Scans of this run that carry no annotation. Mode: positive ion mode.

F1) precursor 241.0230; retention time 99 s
ProductMz, I
162.9727, 100
180.9823, 57
163.9709, 11
146.0039, 8
181.9842, 8
124.0036, 7
205.0039, 7
182.9789, 7
188.9822, 7
102.9954, 7
230.9341, 7
134.9803, 6
180.1417, 6
152.1734, 6
152.9477, 6
136.8853, 6
163.0401, 6
180.9467, 6
198.9935, 6
116.9636, 6
121.0516, 6
161.9467, 6
239.1197, 6
193.9528, 5
153.8079, 5

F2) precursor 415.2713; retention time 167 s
ProductMz, I
219.0981, 100
220.1020, 17
237.1081, 15
221.1061, 5
122.1052, 4
343.1119, 4
109.1003, 4
99.0472, 3
209.1569, 3

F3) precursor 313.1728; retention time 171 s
ProductMz, I
311.1462, 100
209.0753, 45
156.9437, 21
173.0990, 21
243.0847, 20
154.9951, 20
162.8473, 18
196.0011, 18
295.1667, 18
70.9501, 17
120.0750, 17
210.0990, 17
236.0799, 17
293.1835, 17
109.0982, 16
237.0472, 16
163.0750, 16
183.0464, 16
100.9997, 15
251.0898, 15
311.1090, 15
206.1999, 15
237.1054, 15
244.0973, 15
253.0805, 15
308.0789, 15
108.0489, 14
168.9918, 14
193.1196, 14
207.1326, 14
293.1457, 14
52.9713, 14
172.9995, 14
196.0624, 14
248.0872, 14
252.1316, 14

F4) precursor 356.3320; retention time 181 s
ProductMz, I
288.9161, 100
354.2532, 82
171.0785, 73
262.1362, 71
328.9219, 71
337.2101, 68
254.1014, 67
137.9987, 65
162.0561, 64
276.1252, 63
274.1873, 60
157.0968, 59
228.0795, 59
235.0875, 59
269.1195, 59
263.1629, 56
317.1616, 56
174.0904, 55
188.0783, 55
242.9206, 55
317.1010, 55
319.1136, 55
320.1526, 55
323.2008, 55
354.2042, 55
279.1162, 54
54.9641, 53
121.1024, 53
158.0604, 53
217.0738, 53
152.9826, 51
194.0836, 51
207.1071, 51
290.1352, 51
311.1997, 51
313.1724, 51

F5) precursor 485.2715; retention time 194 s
ProductMz, I
483.1238, 100
404.1705, 60
483.2266, 54
288.0547, 51
171.0554, 48
323.1370, 46
167.1141, 45
322.1217, 45
153.0173, 45
448.2415, 44
292.1324, 41
133.0985, 40
379.0160, 40
383.0251, 40
195.1334, 39
212.0195, 39
215.0703, 39
264.1285, 39
269.8780, 39
184.9908, 38
195.0583, 38
213.0724, 38
296.1840, 38
400.1993, 38
420.2065, 38
421.0188, 38
174.0618, 37
272.1451, 37
309.1113, 37
482.2118, 37
169.0958, 36
209.1143, 36
263.2883, 36
323.0940, 36
474.2473, 36
173.9306, 35

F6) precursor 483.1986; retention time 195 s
ProductMz, I
295.1111, 100
299.1093, 98
195.0611, 96
213.0750, 64
303.1571, 64
439.2952, 60
281.1008, 59
151.0763, 47
110.1049, 46
335.2949, 46
162.9673, 45
297.0685, 45
481.1071, 45
300.1113, 45
152.9435, 44
207.0503, 44
382.1666, 43
448.1869, 42
465.1898, 42
117.0697, 41
320.9297, 41
370.8736, 41
303.0808, 41
332.1029, 41
385.6706, 41
424.2430, 41
467.2529, 40
242.7971, 39
215.1375, 38
223.1239, 38
388.2927, 38
147.8283, 37
310.1515, 37
385.1442, 37
399.1610, 37
239.1670, 36

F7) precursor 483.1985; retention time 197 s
ProductMz, I
483.2003, 100
481.2343, 99
281.0979, 73
295.1103, 72
194.1115, 50
338.0369, 50
357.1136, 50
479.2137, 49
480.1220, 49
135.0456, 48
243.0512, 48
155.0897, 47
387.0785, 46
434.1458, 45
460.6504, 45
215.9291, 44
273.1078, 44
403.2185, 44
405.4115, 44
430.1122, 44
462.0910, 44
210.1400, 43
430.6654, 43
246.0482, 43
480.2321, 43
153.0911, 42
311.1333, 42
370.1568, 42
375.9186, 42
450.3631, 42
254.1556, 41
310.9508, 41
109.1026, 40
197.1289, 40
284.1832, 40
367.1419, 40

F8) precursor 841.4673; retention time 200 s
ProductMz, I
483.1251, 100
484.1280, 30
381.2058, 23
485.1283, 12
249.0886, 11
382.1985, 11
546.1862, 11
379.2173, 10
491.1852, 9
497.2820, 9
652.0681, 9
259.0009, 9
418.9259, 9
658.1245, 9
431.2352, 8
495.1585, 8
507.2729, 8
695.1564, 8
226.0763, 8
293.0852, 8
380.1166, 8
383.2182, 8
385.1553, 8
198.1219, 8
694.3381, 8
709.8891, 8
736.3631, 8
133.0271, 8
231.1011, 8
329.1422, 8
361.1261, 8
382.3004, 8
395.1386, 8
297.0370, 7
461.8383, 7
731.4138, 7

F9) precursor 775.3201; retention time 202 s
ProductMz, I
483.1252, 100
484.1318, 29
485.1296, 12
397.1629, 8
207.0720, 8
412.1874, 8
243.1349, 8
471.7408, 8
147.0789, 7
223.1414, 7
414.1373, 7
535.0301, 7
293.1228, 7
257.0924, 7
310.2106, 7
357.1661, 7
577.1909, 7
136.0767, 7
245.1490, 7
400.2227, 7
411.2102, 7
417.1601, 7
483.2475, 7
174.1404, 7
606.7891, 7
403.0306, 6
385.1855, 6
458.1420, 6
636.3992, 6
148.9359, 6
577.0474, 6
682.4280, 6
221.1511, 6
231.0558, 6
261.1320, 6
453.2310, 6

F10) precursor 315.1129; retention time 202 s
ProductMz, I
240.9848, 100
271.0627, 82
260.0463, 73
217.1357, 67
244.0327, 62
210.1631, 60
143.0878, 58
210.0881, 58
215.1432, 58
159.1182, 57
195.1138, 56
296.0537, 56
162.9687, 55
241.9975, 55
313.2348, 55
253.7275, 54
278.1942, 54
127.1104, 53
267.1027, 53
161.0571, 52
166.1378, 51
211.1510, 51
238.1000, 51
295.2291, 51
261.1226, 49
278.1067, 49
187.0074, 48
179.0889, 47
234.9414, 47
159.0780, 46
163.0205, 46
264.9409, 46
289.1838, 46
313.2679, 46

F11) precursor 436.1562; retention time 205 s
ProductMz, I
207.0616, 100
237.0705, 81
168.0518, 66
163.0396, 53
193.0480, 53
429.0432, 52
344.2010, 51
433.2506, 48
361.2173, 42
367.3212, 42
411.6949, 41
251.8701, 39
421.1942, 39
118.0666, 38
314.1385, 37
328.9006, 37
340.8603, 36
187.1489, 35
402.0326, 35
404.1783, 35
117.0761, 35
208.0685, 35
387.0433, 35
433.1877, 35
150.0261, 34
323.0177, 33
335.0832, 33
381.9467, 33
417.2741, 33
226.0106, 32
335.2180, 32
365.2073, 32
244.2348, 32
385.1193, 32
141.0714, 31
352.1964, 31

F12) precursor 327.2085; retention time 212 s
ProductMz, I
297.1474, 100
325.2236, 17
249.1451, 16
285.2739, 16
298.1533, 14
325.1841, 13
288.0926, 13
278.2155, 12
179.1391, 12
237.0350, 12
211.0088, 11
177.0939, 11
264.1601, 10
244.1626, 10
309.1348, 10
237.1147, 10
243.8518, 10
176.9853, 10
74.9564, 9
251.2350, 9
133.0660, 9
211.1099, 9
234.1483, 9
247.1227, 9
161.0567, 9
189.0872, 9
229.0300, 9
252.1190, 9
254.9933, 9
272.1213, 9
297.0126, 9
168.9116, 8
245.0740, 8
286.3004, 8
119.0479, 8
183.0465, 8

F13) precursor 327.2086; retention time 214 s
ProductMz, I
297.1465, 100
298.1492, 40
233.1475, 23
149.0548, 18
283.0856, 17
299.1391, 13
119.0793, 11
297.0573, 11
164.0229, 11
325.2018, 10
100.0858, 9
230.9648, 9
242.1735, 9
264.1646, 9
98.9818, 9
243.1687, 9
214.9209, 9
287.2439, 9
297.1088, 9
311.9231, 9
265.1769, 8
290.1892, 8
131.0831, 8
193.0507, 8
285.2875, 8
306.1087, 8
201.1502, 8
230.1942, 8
234.1570, 8
293.1694, 8
293.3371, 8
300.0525, 8
308.7607, 8
324.2892, 8
161.0885, 8
179.0646, 8

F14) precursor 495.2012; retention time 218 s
ProductMz, I
493.3053, 100
395.8674, 91
127.0835, 85
173.0969, 82
232.0706, 82
370.9231, 82
484.6927, 81
321.3863, 79
462.6732, 79
230.1252, 78
254.1335, 78
493.2561, 76
181.0786, 75
357.1552, 75
357.2040, 75
175.0057, 73
241.0851, 73
275.1641, 73
356.8393, 72
163.0764, 69
311.1440, 69
340.8457, 69
357.3507, 69
360.8921, 69
236.2855, 67
413.1824, 67
419.0486, 67
432.1661, 67
492.3024, 67
149.1037, 66
229.1601, 66
284.0659, 66
455.3157, 66
349.1331, 64
393.4754, 64
418.8734, 64

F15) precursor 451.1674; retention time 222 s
ProductMz, I
301.0888, 100
311.6702, 81
267.9910, 76
391.1096, 74
212.0307, 72
279.9546, 70
153.0859, 69
327.1591, 69
346.1306, 69
375.2201, 68
351.1695, 66
449.0356, 66
167.0829, 65
347.1533, 65
267.1276, 62
297.1089, 62
431.0531, 62
432.2026, 62
111.0464, 61
375.1314, 61
239.0895, 59
255.1684, 59
355.6667, 59
396.8730, 59
449.1901, 59
182.0598, 58
231.0950, 57
301.1257, 57
223.1620, 55
295.2320, 55
183.0978, 54
408.9167, 54
427.1696, 54
124.9876, 53
281.0779, 53
305.1103, 53

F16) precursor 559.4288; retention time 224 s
ProductMz, I
173.0757, 100
269.1195, 90
493.3443, 85
495.1229, 85
333.6708, 82
361.6746, 75
290.1725, 74
373.1759, 74
155.0671, 69
223.1680, 68
272.9990, 67
382.1836, 65
239.1419, 64
443.1819, 61
333.1511, 60
370.2368, 60
402.7467, 60
335.2198, 58
471.2650, 58
557.2225, 58
271.1377, 57
370.6773, 57
391.1884, 57
501.1905, 57
149.1034, 56
213.1014, 56
267.1186, 56
359.2224, 56
447.0448, 56
557.3621, 56
161.1251, 53
428.1904, 53
478.2422, 53
529.2589, 53
261.1447, 51
271.1147, 51

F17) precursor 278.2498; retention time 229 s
ProductMz, I
204.1504, 100
116.0574, 97
239.1079, 91
223.0579, 88
151.0343, 86
254.1171, 86
226.0731, 81
215.1836, 75
260.2095, 72
267.1185, 72
165.0491, 70
166.9646, 70
243.9794, 69
235.1014, 67
254.0441, 67
245.2275, 64
259.2025, 64
159.0050, 63
267.1510, 63
63.9424, 61
144.1058, 61
239.1571, 61
219.1370, 58
249.7736, 56
255.2096, 55
271.1175, 41

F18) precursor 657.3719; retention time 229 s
ProductMz, I
381.1510, 100
281.0982, 91
295.1174, 80
467.1876, 57
367.1296, 55
273.1381, 51
299.1030, 45
505.1323, 36
476.7157, 36
274.1444, 35
322.1069, 34
232.9988, 33
255.1811, 32
434.1743, 31
314.2404, 30
384.2093, 30
528.2657, 30
615.2401, 29
351.1099, 29
379.1393, 29
407.0877, 29
196.0627, 28
282.1132, 27
314.2015, 27
445.2162, 27
201.0854, 26
309.1737, 26
453.1586, 26
136.0466, 25
220.1251, 25
580.0484, 25
187.0371, 25
235.0508, 25
300.1009, 25
382.1563, 25
469.1843, 25

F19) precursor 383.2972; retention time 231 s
ProductMz, I
309.1635, 100
240.1320, 62
310.1730, 49
365.2217, 37
169.0424, 37
255.1182, 36
366.2268, 36
156.0391, 35
268.1647, 32
282.1344, 31
239.1246, 30
381.2318, 30
381.1972, 29
166.0862, 27
285.0724, 26
282.0462, 24
365.1381, 24
156.0997, 24
149.0669, 24
188.0351, 24
249.7326, 24
320.1879, 23
179.0353, 22
237.1668, 22
301.1674, 22
96.0165, 21
253.1376, 21
134.1057, 21
149.9916, 20
315.1121, 20
237.1402, 20
245.0903, 20
297.1720, 20
349.6855, 20
380.2559, 20
160.8245, 19

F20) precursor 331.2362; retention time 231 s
ProductMz, I
251.1592, 100
252.1612, 11
253.1662, 6
205.1240, 6
121.8348, 5
131.0853, 5
206.9838, 5
241.0938, 5
329.0551, 5
269.1356, 4
194.1001, 4
255.1672, 4
153.0883, 4
214.1659, 4
245.1397, 4
297.0814, 4
250.9386, 4
149.0571, 4
181.0514, 4
185.1284, 4
188.0972, 4
211.1056, 4
302.0068, 3
304.3076, 3
149.9478, 3
251.0963, 3
255.0697, 3
246.1544, 3

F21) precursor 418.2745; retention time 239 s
ProductMz, I
207.0612, 100
416.2346, 80
365.6595, 79
298.6924, 78
199.1821, 74
157.0287, 69
226.9477, 68
278.1560, 68
298.1011, 68
157.0960, 67
279.0728, 67
149.0257, 64
355.0851, 64
311.0276, 63
381.9306, 63
135.0362, 62
384.2171, 61
341.0325, 59
290.1351, 58
269.0933, 54
396.9682, 54
149.1010, 53
377.2737, 52
389.9297, 52
109.0978, 51
259.0776, 51
401.1089, 51
229.1434, 49
274.1872, 49
285.1475, 49
292.8942, 49
397.1903, 49
253.1093, 48
331.0910, 48
345.1316, 48
381.3358, 47

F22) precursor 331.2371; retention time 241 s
ProductMz, I
251.1592, 100
255.1700, 16
149.0959, 13
198.2363, 10
252.1675, 10
193.9474, 10
246.0381, 10
295.0742, 10
219.0983, 10
274.1901, 10
301.0526, 9
312.3587, 9
211.1133, 9
150.0939, 9
209.0790, 9
124.0834, 8
169.1030, 8
187.1510, 8
109.0628, 8
149.0108, 8
185.1390, 8
254.2278, 8
286.2224, 8
311.1955, 8
142.0750, 8
220.1197, 8
290.9895, 8
94.0241, 8
267.1206, 8
91.8980, 7
211.0144, 7
316.1689, 7
166.1168, 7
277.0613, 7
317.2882, 7
156.1319, 7

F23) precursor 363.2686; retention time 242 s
ProductMz, I
361.2357, 100
251.1586, 62
115.0751, 49
300.9178, 44
272.8371, 42
251.0697, 41
361.0986, 41
119.0304, 39
324.1260, 39
292.9446, 37
72.9760, 37
206.1911, 37
286.0909, 37
329.6830, 37
150.0450, 35
194.1164, 35
205.1009, 35
241.0037, 35
299.9347, 35
110.1065, 34
208.1102, 34
252.1534, 34
266.0943, 34
283.2904, 34
287.1380, 34
194.0554, 34
278.1686, 34
281.9855, 34
360.2293, 34
143.0824, 33
197.1142, 33
253.1182, 33
135.0497, 32
192.9867, 32
226.9442, 32
283.0928, 32

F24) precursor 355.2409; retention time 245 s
ProductMz, I
355.2414, 100
285.1328, 83
297.1430, 57
288.9226, 56
275.0874, 50
314.0355, 50
150.0989, 46
233.9565, 46
239.1847, 45
278.9397, 45
109.1045, 44
185.1300, 44
253.1218, 44
145.0965, 43
227.0645, 40
254.9171, 40
312.1585, 40
149.0936, 39
273.1487, 39
167.1291, 38
189.0592, 38
189.1659, 38
147.0690, 37
211.1678, 37
311.9898, 37
296.1695, 37
211.0608, 36
243.1655, 36
139.0784, 35
107.0088, 33
353.2609, 33
293.2109, 31
352.2554, 31
213.1303, 30
294.1624, 30
197.1270, 30

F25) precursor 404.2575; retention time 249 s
ProductMz, I
313.9224, 100
337.8786, 90
204.9785, 88
220.8990, 84
221.1120, 84
287.8848, 84
388.3235, 84
310.9429, 83
337.1839, 83
386.8307, 78
402.1870, 78
307.0980, 76
345.2309, 76
365.8492, 74
377.1224, 74
259.1156, 72
313.2739, 72
366.1729, 72
388.2293, 72
178.9898, 71
217.0500, 71
356.0040, 71
227.0853, 69
285.1393, 69
343.1153, 69
358.8635, 69
257.1077, 66
328.0628, 66
347.1453, 66
277.1740, 64
341.8815, 64
319.1770, 62
325.1638, 62
371.2094, 62
137.0555, 60
283.7899, 60

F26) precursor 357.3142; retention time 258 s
ProductMz, I
297.1387, 100
171.1201, 86
281.9193, 79
107.0892, 78
161.0594, 72
119.0849, 68
211.0032, 68
314.8792, 68
263.9146, 67
354.2868, 67
270.8853, 65
355.1917, 65
307.0288, 64
305.2112, 62
319.2237, 61
133.0661, 60
244.0230, 60
335.7096, 60
149.0923, 57
197.1230, 57
262.1039, 57
195.1247, 56
161.1377, 54
239.1787, 54
257.1496, 53
355.2802, 53
203.0317, 51
301.1740, 51
340.0519, 51
159.0853, 50
188.0509, 50
204.9617, 50
328.2688, 50
221.0148, 49
317.0406, 49
291.1933, 42

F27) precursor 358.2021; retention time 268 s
ProductMz, I
146.0662, 100
186.0301, 58
233.0920, 44
122.0672, 24
220.9317, 18
356.1690, 15
244.0798, 14
270.8851, 12
355.2899, 12
234.0992, 12
187.0318, 11
155.1066, 11
223.0994, 11
237.9305, 11
159.1254, 11
288.9146, 10
135.0800, 10
266.0574, 10
356.2776, 10
127.1101, 10
333.1544, 10
302.9274, 10
107.0870, 9
147.0767, 9
137.0509, 9
138.1248, 9
287.8883, 9
202.0034, 9
243.0661, 9
275.8570, 9
328.1400, 9
233.0594, 9
309.6950, 8
355.7114, 8
199.0752, 8
283.2912, 8

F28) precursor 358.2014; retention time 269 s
ProductMz, I
186.0303, 100
244.0739, 39
260.0743, 29
288.9179, 21
146.0684, 21
328.1323, 19
194.0471, 15
170.0385, 15
347.6831, 15
183.1406, 14
168.8442, 14
315.1617, 14
214.9936, 13
136.0136, 13
169.0693, 13
187.0120, 13
150.9704, 13
227.0943, 13
282.2832, 12
99.0906, 12
189.1657, 12
215.1424, 12
245.0682, 12
170.8856, 12
174.0401, 12
158.9244, 12
233.0922, 12
122.0658, 11
169.0175, 11
265.2122, 11
286.1012, 11
356.2057, 11
145.1084, 11
188.0287, 11
197.1366, 11
228.0159, 11

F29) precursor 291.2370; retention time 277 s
ProductMz, I
289.1341, 100
285.1257, 96
277.2122, 88
165.0591, 85
153.0881, 77
173.0936, 75
120.0880, 74
102.0906, 72
147.0422, 72
233.0834, 72
101.0416, 68
250.0532, 68
173.1302, 67
229.0478, 65
230.9281, 65
233.0287, 65
244.9342, 65
117.0692, 64
268.8969, 64
73.9363, 59
150.0987, 59
242.9263, 59
139.1345, 58
128.9837, 57
145.0939, 57
154.9380, 57
235.1266, 57
175.1419, 54
289.1015, 54
277.8734, 51
289.1776, 48

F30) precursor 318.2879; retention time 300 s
ProductMz, I
162.9724, 100
287.0919, 36
278.8930, 35
142.9398, 33
234.1604, 32
245.1587, 32
126.0264, 31
289.1288, 30
158.9270, 29
240.9914, 29
290.2805, 29
180.9816, 28
295.0675, 28
161.0971, 27
214.9849, 27
157.0758, 26
164.9160, 26
230.1728, 26
301.2082, 26
139.0009, 25
261.1476, 25
305.0752, 25
316.2151, 25
259.9429, 24
307.1539, 23
303.2393, 18

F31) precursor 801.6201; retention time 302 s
ProductMz, I
492.2459, 100
217.1232, 87
288.1448, 87
149.0983, 85
585.2980, 84
453.2000, 79
779.7432, 77
662.8233, 76
336.2818, 74
638.3318, 74
634.1903, 73
215.1191, 71
492.2858, 71
545.0228, 69
336.2343, 68
382.2061, 68
552.1592, 66
292.0871, 64
417.9926, 64
513.0659, 64
533.6071, 64
149.0181, 63
491.6958, 63
799.6808, 63
442.8376, 61
251.0172, 58
493.2528, 58
421.2295, 56
600.7384, 56
603.0136, 56
687.1667, 53

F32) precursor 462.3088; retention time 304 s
ProductMz, I
462.3129, 100
173.1332, 86
310.1052, 78
368.9091, 77
224.1263, 75
343.2596, 71
341.2420, 68
448.3544, 68
318.7510, 66
383.2386, 66
342.1212, 65
460.2254, 64
456.6519, 62
196.1658, 61
251.0681, 61
385.1813, 60
397.2935, 60
427.1943, 60
371.7624, 58
374.8308, 58
133.1005, 57
399.4623, 57
438.8604, 57
266.9592, 55
365.3894, 55
393.1866, 55
381.1454, 53
383.8310, 53
197.1230, 52
211.1449, 52
246.0823, 52
389.1559, 52
459.3002, 52
207.0555, 51
379.2090, 51
382.8686, 51

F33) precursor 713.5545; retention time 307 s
ProductMz, I
117.0349, 100
325.2288, 98
328.1316, 91
331.2320, 91
206.1171, 87
710.5247, 87
243.1190, 86
194.9355, 84
410.8626, 82
468.0816, 80
667.7109, 80
228.1244, 79
418.2373, 79
492.8401, 79
589.0071, 77
611.2821, 77
407.0633, 75
420.2993, 75
188.9224, 73
563.0013, 73
695.7433, 73
553.1658, 71
609.9543, 71
646.3170, 71
352.1957, 70
370.2135, 70
411.9202, 70
585.4576, 70
633.3293, 70
257.1718, 68
315.1121, 68
654.0660, 68
354.8937, 66
571.0956, 66
578.4816, 66
318.3636, 64

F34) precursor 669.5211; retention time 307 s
ProductMz, I
385.8453, 100
395.8625, 92
552.1085, 90
576.8259, 90
554.7631, 87
270.2403, 85
418.1640, 85
423.2339, 85
666.1803, 85
214.1193, 83
321.1537, 83
498.7870, 83
201.1021, 81
226.9476, 81
273.1796, 81
477.9110, 81
221.1537, 79
325.0924, 77
358.2006, 77
667.2738, 77
667.4229, 77
313.1404, 75
318.2393, 75
337.1842, 75
385.1654, 75
244.0850, 71
600.3051, 71
336.2566, 69
419.2635, 69

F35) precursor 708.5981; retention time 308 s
ProductMz, I
411.2712, 100
318.2383, 83
393.2548, 70
229.0993, 57
568.4354, 57
321.1461, 53
396.2823, 53
398.1982, 53
149.0984, 51
273.1533, 50
634.9531, 50
61.9952, 49
221.1478, 49
587.6362, 49
407.2199, 47
497.1084, 47
511.0624, 47
538.8615, 45
196.1294, 44
267.1444, 44
307.2030, 44
385.2083, 44
633.1440, 44
173.0991, 43
264.9047, 42
416.2210, 42
447.2465, 42
399.2044, 41
495.1047, 41
394.2619, 40
463.1645, 40
514.0497, 40
622.2941, 40
309.1704, 38

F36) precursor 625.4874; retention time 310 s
ProductMz, I
623.3013, 100
561.2110, 95
473.8341, 81
477.4627, 81
369.2948, 74
498.3246, 74
513.0211, 74
226.9594, 70
303.1559, 70
313.2212, 69
503.6879, 69
185.1093, 66
243.1219, 65
411.2739, 65
530.2475, 65
549.8751, 65
140.0517, 64
587.7951, 64
257.9765, 62
342.8316, 62
427.0596, 62
535.1670, 62
256.1513, 61
177.1124, 59
550.1738, 59
581.7888, 59
467.1862, 58
510.0503, 57
219.1721, 55
336.2530, 55
433.1749, 55
446.8212, 55
500.2902, 55
579.2474, 55
623.3864, 55
623.8685, 55

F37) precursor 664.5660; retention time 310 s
ProductMz, I
393.2570, 100
411.8028, 84
274.0419, 71
488.1896, 71
352.2574, 67
139.9528, 65
206.1156, 63
277.1641, 63
251.1522, 59
626.3116, 59
650.4619, 57
65.0516, 55
336.2441, 53
456.8129, 52
464.2442, 52
277.1376, 51
357.0412, 51
618.9075, 51
147.0834, 49
162.0863, 49
133.0866, 48
235.1252, 48
599.2275, 48
193.0463, 47
470.8454, 47
607.3223, 47
387.0922, 45

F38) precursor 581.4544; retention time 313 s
ProductMz, I
155.0630, 100
206.1126, 94
518.9893, 77
428.8950, 65
458.5423, 65
480.2987, 63
253.1411, 62
189.0484, 58
207.1701, 58
579.2684, 58
247.0855, 57
254.0760, 57
232.0945, 56
262.2329, 56
468.0132, 56
534.2751, 56
535.3106, 52
243.1147, 51
355.1828, 51
366.0822, 51
274.1280, 49
166.0915, 48
303.1460, 48
318.2467, 48
322.1105, 48
502.1980, 48
578.0850, 48
168.9170, 47
287.1497, 47
474.2206, 47
479.2176, 47
305.9557, 46
436.8241, 46
480.2463, 46
566.2743, 46
481.8264, 44

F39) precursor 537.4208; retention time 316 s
ProductMz, I
507.4879, 100
498.4898, 93
480.3205, 84
505.7409, 82
199.1204, 76
436.8241, 75
309.1562, 72
153.0835, 70
257.1018, 70
430.8426, 70
382.0669, 69
497.0822, 67
330.8992, 66
394.0593, 66
425.8258, 64
455.8359, 64
237.1548, 63
331.2251, 63
428.1370, 63
521.1588, 63
253.0967, 61
264.1249, 61
393.0999, 58
398.2422, 58
424.8736, 58
534.3244, 58
374.1646, 57
512.2424, 57
243.2899, 54
315.1796, 54
438.8939, 54
102.1069, 52
142.0539, 52
400.8558, 52
493.9944, 52
535.2185, 52

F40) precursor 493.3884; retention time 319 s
ProductMz, I
411.2993, 100
311.9273, 95
287.1547, 85
354.6621, 84
414.2158, 84
491.3490, 84
373.9034, 82
421.2065, 82
422.2288, 82
155.0501, 80
413.2673, 80
491.4372, 80
111.0403, 75
155.0674, 75
353.1813, 74
406.1453, 74
447.0244, 74
354.8983, 72
370.0382, 72
490.8021, 70
246.0390, 69
259.1197, 69
288.9201, 69
358.1864, 69
171.0584, 67
349.9963, 67
473.3808, 67
204.9706, 66
224.9050, 66
422.8664, 66
132.9860, 64
329.1534, 62
382.1880, 62
423.2758, 62
491.5078, 62
417.1766, 61

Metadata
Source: Cyanobacteria
MS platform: maXis
Preparation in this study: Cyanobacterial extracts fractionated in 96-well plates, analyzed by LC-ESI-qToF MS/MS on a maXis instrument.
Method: LC-ESI-qToF MS/MS, maXis
Study: Cyanobacteria
